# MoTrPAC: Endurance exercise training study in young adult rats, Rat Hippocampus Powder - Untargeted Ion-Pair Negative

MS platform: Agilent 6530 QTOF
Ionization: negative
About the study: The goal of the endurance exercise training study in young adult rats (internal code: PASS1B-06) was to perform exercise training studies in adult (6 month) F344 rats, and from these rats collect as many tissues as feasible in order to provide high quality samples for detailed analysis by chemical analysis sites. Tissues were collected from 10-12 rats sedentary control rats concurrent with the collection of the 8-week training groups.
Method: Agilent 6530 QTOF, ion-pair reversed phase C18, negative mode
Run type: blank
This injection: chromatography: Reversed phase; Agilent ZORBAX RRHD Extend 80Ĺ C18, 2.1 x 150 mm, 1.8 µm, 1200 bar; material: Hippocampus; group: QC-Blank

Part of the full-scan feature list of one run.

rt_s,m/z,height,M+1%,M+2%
387,489.958,1.0e3,-,-
387,702.021,9.4e2,-,-
387,573.984,9.2e2,-,-
387,568.953,8.5e2,-,-
387,535.915,8.0e2,-,-
387,701.934,7.3e2,-,-
388,429.011,1.5e3,-,-
388,655.990,1.3e3,-,-
388,545.018,1.0e3,-,-
388,602.946,9.4e2,-,-
388,588.011,9.1e2,-,-
388,495.973,7.2e2,-,-
389,392.965,1.3e3,-,-
389,476.962,1.3e3,-,-
389,534.930,1.1e3,-,-
389,1052.948,1.1e3,-,-
389,723.951,7.2e2,-,-
390,558.950,1.6e3,-,-
390,334.978,1.3e3,-,-
390,674.938,1.1e3,-,-
390,412.926,1.0e3,-,-
390,634.997,1.0e3,-,-
391,736.882,1.1e3,-,-
392,658.937,1.8e3,-,-
392,558.957,1.6e3,-,-
392,706.945,1.3e3,-,-
392,742.912,1.2e3,-,-
392,716.935,1.1e3,-,-
392,513.954,1.1e3,-,-
393,316.979,1.9e3,-,-
393,494.930,1.8e3,-,-
393,464.985,1.6e3,-,-
393,652.917,1.1e3,-,-
393,532.972,1.0e3,-,-
393,818.898,9.0e2,-,-
393,500.965,8.9e2,-,-
393,704.908,8.6e2,-,-
393,690.956,7.3e2,-,-
393,712.865,6.8e2,-,-
394,368.153,1.6e3,-,-
394,560.953,1.1e3,-,-
394,760.893,8.8e2,-,-
394,794.881,7.9e2,-,-
394,675.021,7.6e2,-,-
395,400.976,1.7e3,-,-
395,582.954,1.5e3,-,-
395,782.931,1.4e3,-,-
395,646.953,1.3e3,-,-
395,624.951,1.3e3,-,-
395,520.972,1.1e3,-,-
395,223.020,1.1e3,-,-
395,510.935,1.1e3,-,-
395,164.890,9.1e2,-,-
395,648.960,8.5e2,-,-
395,134.895,8.1e2,-,-
395,744.897,7.1e2,-,-
395,568.969,7.0e2,-,-
396,642.942,1.8e3,-,-
396,574.950,1.5e3,-,-
396,566.970,1.4e3,-,-
396,623.981,1.2e3,-,-
396,776.907,1.1e3,-,-
396,369.027,1.1e3,-,-
396,740.920,1.0e3,-,-
396,792.992,9.7e2,-,-
396,398.951,9.7e2,-,-
396,464.019,9.4e2,-,-
396,824.922,8.9e2,-,-
397,200.954,1.5e3,-,-
397,445.014,1.3e3,-,-
397,128.950,1.2e3,-,-
397,564.973,1.1e3,-,-
397,744.995,1.0e3,-,-
397,601.960,9.8e2,-,-
397,310.202,9.1e2,-,-
398,466.991,1.8e3,-,-
398,531.090,1.5e3,-,-
398,265.042,1.4e3,-,-
398,408.983,1.4e3,-,-
398,282.958,1.3e3,-,-
398,547.991,8.6e2,-,-
398,452.908,8.3e2,-,-
398,326.978,8.2e2,-,-
398,633.030,7.7e2,-,-
398,133.923,7.2e2,-,-
399,527.013,1.6e3,-,-
399,549.010,1.5e3,-,-
399,563.038,1.4e3,-,-
399,581.989,1.2e3,-,-
399,502.976,1.0e3,-,-
399,708.924,9.9e2,-,-
399,590.956,9.6e2,-,-
399,1038.934,9.6e2,-,-
399,500.105,9.1e2,-,-
399,584.892,9.0e2,-,-
399,620.924,8.8e2,-,-
399,824.910,8.7e2,-,-
399,552.911,8.1e2,-,-
399,535.928,7.6e2,-,-
400,487.058,1.8e3,-,-
400,287.080,1.7e3,-,-
400,369.082,1.7e3,-,-
400,698.943,1.6e3,-,-
400,621.023,1.2e3,-,-
400,385.046,9.6e2,-,-
400,730.964,9.6e2,-,-
400,465.037,9.2e2,-,-
400,672.980,9.0e2,-,-
400,625.010,8.8e2,-,-
400,394.961,8.0e2,-,-
400,634.885,7.9e2,-,-
401,645.043,1.8e3,-,-
401,493.106,1.7e3,-,-
401,609.078,1.5e3,-,-
401,485.021,1.5e3,-,-
401,309.061,1.5e3,-,-
401,1038.932,1.3e3,-,-
401,436.947,1.3e3,-,-
401,638.961,1.3e3,-,-
401,391.065,9.4e2,-,-
401,530.983,8.7e2,-,-
401,615.089,8.2e2,-,-
401,751.030,7.8e2,-,-
401,591.129,7.2e2,-,-
402,116.972,1.6e3,-,-
402,426.991,1.1e3,-,-
402,470.907,8.6e2,-,-
402,473.066,7.5e2,-,-
403,492.947,1.4e3,-,-
403,736.892,1.2e3,-,-
403,412.928,8.4e2,-,-
403,532.921,8.3e2,-,-
403,784.919,6.9e2,-,-
403,641.950,6.8e2,-,-
404,592.937,1.6e3,-,-
404,490.157,1.2e3,-,-
404,500.949,1.2e3,-,-
404,762.964,1.0e3,-,-
404,748.939,9.2e2,-,-
404,752.992,8.1e2,-,-
405,618.917,1.9e3,-,-
405,334.977,1.4e3,-,-
405,378.908,1.1e3,-,-
405,734.905,9.7e2,-,-
405,688.970,9.5e2,-,-
405,701.935,9.2e2,-,-
405,666.946,8.4e2,-,-
406,642.935,1.4e3,-,-
406,658.924,1.3e3,-,-
406,572.988,1.3e3,-,-
406,846.931,9.5e2,-,-
406,514.122,9.4e2,-,-
406,498.929,8.5e2,-,-
406,519.956,7.8e2,-,-
407,540.927,1.4e3,-,-
407,648.972,1.3e3,-,-
407,736.883,1.1e3,-,-
407,766.929,8.8e2,-,-
408,624.944,1.8e3,-,-
408,552.893,1.2e3,-,-
408,694.908,1.1e3,-,-
408,638.887,1.0e3,-,-
408,456.937,9.8e2,-,-
408,612.905,9.8e2,-,-
408,532.923,9.7e2,-,-
408,676.923,9.4e2,-,-
408,358.965,7.5e2,-,-
408,750.922,7.4e2,-,-
408,800.921,7.1e2,-,-
409,574.965,1.6e3,-,-
409,490.986,1.6e3,-,-
409,564.973,1.5e3,-,-
409,442.970,1.3e3,-,-
409,566.981,1.1e3,-,-
409,830.932,9.9e2,-,-
409,714.871,8.3e2,-,-
409,836.879,7.8e2,-,-
409,491.159,6.9e2,-,-
410,606.972,1.8e3,-,-
410,382.985,1.7e3,-,-
410,782.919,1.0e3,-,-
410,870.957,9.1e2,-,-
410,776.909,8.8e2,-,-
410,840.922,8.5e2,-,-
410,608.971,8.1e2,-,-
410,806.924,7.8e2,-,-
410,770.951,7.7e2,-,-
411,176.988,1.9e3,-,-
411,724.945,1.4e3,-,-
411,517.958,1.3e3,-,-
411,560.932,1.1e3,-,-
411,512.932,1.1e3,-,-
411,632.885,7.8e2,-,-
412,636.882,1.3e3,-,-
412,656.954,1.2e3,-,-
412,614.970,1.2e3,-,-
412,448.996,8.0e2,-,-
413,682.952,2.0e3,-,-
413,588.980,1.6e3,-,-
413,536.915,1.1e3,-,-
413,804.947,1.1e3,-,-
413,758.914,1.0e3,-,-
413,762.960,1.0e3,-,-
413,798.932,9.7e2,-,-
413,736.892,8.1e2,-,-
414,408.982,1.2e3,-,-
414,784.908,8.9e2,-,-
414,818.880,8.1e2,-,-
415,592.943,1.6e3,-,-
415,158.940,1.1e3,-,-
415,742.905,1.1e3,-,-
415,547.992,8.9e2,-,-
415,612.894,8.5e2,-,-
415,554.870,8.1e2,-,-
415,794.892,7.4e2,-,-
415,792.924,7.3e2,-,-
415,549.973,7.2e2,-,-
415,816.901,7.2e2,-,-
415,858.907,7.2e2,-,-
416,644.977,1.2e3,-,-
416,425.032,9.2e2,-,-
416,583.956,7.0e2,-,-
417,499.987,1.2e3,-,-
417,623.974,1.0e3,-,-
417,523.973,8.7e2,-,-
417,504.932,7.7e2,-,-
417,723.946,7.4e2,-,-
417,670.009,7.2e2,-,-
418,542.938,1.1e3,-,-
418,666.940,1.0e3,-,-
418,648.961,8.3e2,-,-
418,594.931,8.2e2,-,-
418,814.950,7.7e2,-,-
418,717.006,7.6e2,-,-
419,608.960,1.1e3,-,-
419,694.902,7.7e2,-,-
419,128.949,7.1e2,-,-
419,486.972,7.0e2,-,-
420,236.972,1.7e3,-,-
420,558.962,1.6e3,-,-
420,507.001,9.3e2,-,-
420,543.947,8.9e2,-,-
421,764.937,1.2e3,-,-
421,634.878,1.0e3,-,-
421,543.005,7.2e2,-,-
422,400.979,1.9e3,-,-
422,574.950,1.7e3,-,-
422,458.967,1.4e3,-,-
422,510.943,1.2e3,-,-
422,620.909,9.4e2,-,-
422,612.901,9.2e2,-,-
422,699.925,7.6e2,-,-
423,624.949,1.6e3,-,-
423,706.951,1.6e3,-,-
423,674.942,1.4e3,-,-
423,660.917,1.1e3,-,-
423,382.012,1.0e3,-,-
423,748.938,9.1e2,-,-
423,732.945,9.1e2,-,-
423,438.970,9.0e2,-,-
423,650.954,8.2e2,-,-
423,455.012,7.0e2,-,-
424,652.907,9.5e2,-,-
424,560.949,8.9e2,-,-
424,441.971,7.2e2,-,-
424,507.033,7.0e2,-,-
424,410.984,6.9e2,-,-
424,237.951,6.8e2,-,-
425,824.903,1.2e3,-,-
425,500.968,1.1e3,-,-
425,601.939,1.1e3,-,-
425,492.948,1.0e3,-,-
425,502.894,9.9e2,-,-
425,888.953,7.7e2,-,-
425,754.867,7.2e2,-,-
426,534.920,1.6e3,-,-
426,768.916,7.1e2,-,-
426,638.887,6.9e2,-,-
427,694.901,8.5e2,69,-
427,864.934,7.6e2,-,-
427,495.929,6.9e2,-,-
428,722.949,1.9e3,-,-
428,674.951,1.1e3,-,-
428,806.949,8.1e2,-,-
428,610.910,1.2e3,-,-
428,656.963,1.1e3,-,-
428,742.900,9.5e2,-,-
428,858.899,7.6e2,-,-
429,582.963,1.9e3,-,-
429,846.942,1.3e3,-,-
429,614.978,9.9e2,-,-
429,661.908,8.4e2,-,-
429,928.937,7.7e2,-,-
430,616.934,1.9e3,-,-
430,638.970,1.7e3,-,-
430,258.991,1.6e3,-,-
430,484.974,1.4e3,-,-
430,599.960,1.3e3,-,-
430,634.924,1.2e3,-,-
430,834.984,1.2e3,-,-
430,526.964,9.7e2,-,-
430,780.936,9.6e2,-,-
430,684.949,9.3e2,-,-
430,738.968,8.7e2,-,-
430,563.987,8.5e2,-,-
430,631.026,7.7e2,-,-
430,310.202,7.6e2,-,-
430,497.000,7.5e2,-,-
430,118.927,7.5e2,-,-
430,882.904,7.4e2,-,-
431,223.020,1.4e3,-,-
431,520.960,9.4e2,-,-
431,652.919,8.8e2,-,-
431,726.934,8.8e2,-,-
431,343.969,8.0e2,-,-
431,467.963,7.1e2,-,-
432,582.956,1.9e3,-,-
432,670.980,1.9e3,-,-
432,494.931,1.5e3,-,-
432,716.915,1.3e3,-,-
432,648.966,1.2e3,-,-
432,744.913,1.2e3,-,-
432,822.911,1.1e3,-,-
432,822.938,1.0e3,-,-
432,806.938,1.0e3,-,-
432,538.936,9.6e2,-,-
432,846.928,8.0e2,-,-
432,756.939,7.3e2,-,-
432,604.900,7.2e2,-,-
433,674.938,1.5e3,-,-
433,764.944,1.4e3,-,-
433,724.944,1.2e3,-,-
433,702.913,1.1e3,-,-
433,542.926,1.0e3,-,-
433,666.945,1.0e3,-,-
433,502.970,8.1e2,-,-
433,774.922,8.1e2,-,-
433,860.885,7.5e2,-,-
433,378.901,7.2e2,-,-
433,441.967,7.2e2,-,-
434,740.936,1.4e3,-,-
434,607.953,1.2e3,-,-
434,828.966,1.2e3,-,-
434,688.964,1.1e3,-,-
434,663.991,9.5e2,-,-
434,723.956,9.4e2,-,-
434,460.913,8.9e2,-,-
434,553.002,8.2e2,-,-
434,619.924,8.1e2,-,-
434,472.006,7.3e2,-,-
434,514.957,7.2e2,-,-
434,431.052,7.0e2,-,-
435,538.996,1.8e3,-,-
435,558.958,1.7e3,-,-
435,788.948,1.5e3,-,-
435,602.957,1.2e3,-,-
435,412.929,1.0e3,-,-
435,520.966,9.6e2,-,-
435,389.999,9.4e2,-,-
435,870.955,8.8e2,-,-
435,443.946,7.3e2,-,-
435,427.017,7.1e2,-,-
436,476.961,1.5e3,-,-
436,536.914,1.2e3,-,-
436,590.964,9.5e2,-,-
436,810.961,8.7e2,-,-
436,452.939,8.2e2,-,-
437,448.999,1.1e3,-,-
437,776.908,1.0e3,-,-
437,532.923,7.6e2,-,-
438,400.983,1.5e3,-,-
438,501.958,1.5e3,-,-
438,464.015,1.4e3,-,-
438,627.008,1.4e3,-,-
438,283.264,1.4e3,-,-
438,742.912,1.2e3,-,-
438,676.924,1.1e3,-,-
438,466.976,1.0e3,-,-
438,436.946,9.5e2,-,-
438,643.930,8.5e2,-,-
439,646.972,1.5e3,-,-
439,513.992,1.2e3,-,-
439,636.916,8.1e2,-,-
439,471.999,7.8e2,-,-
439,485.953,6.9e2,-,-
440,706.946,1.2e3,-,-
440,566.977,1.1e3,-,-
440,625.946,1.1e3,-,-
440,816.905,9.4e2,-,-
440,671.980,9.1e2,-,-
440,595.994,7.2e2,-,-
441,782.927,1.5e3,-,-
441,618.921,1.4e3,-,-
441,484.974,1.2e3,-,-
441,634.884,1.1e3,-,-
441,864.925,7.2e2,-,-
441,699.926,7.0e2,-,-
442,621.000,1.5e3,-,-
442,804.952,1.4e3,-,-
442,574.970,1.3e3,-,-
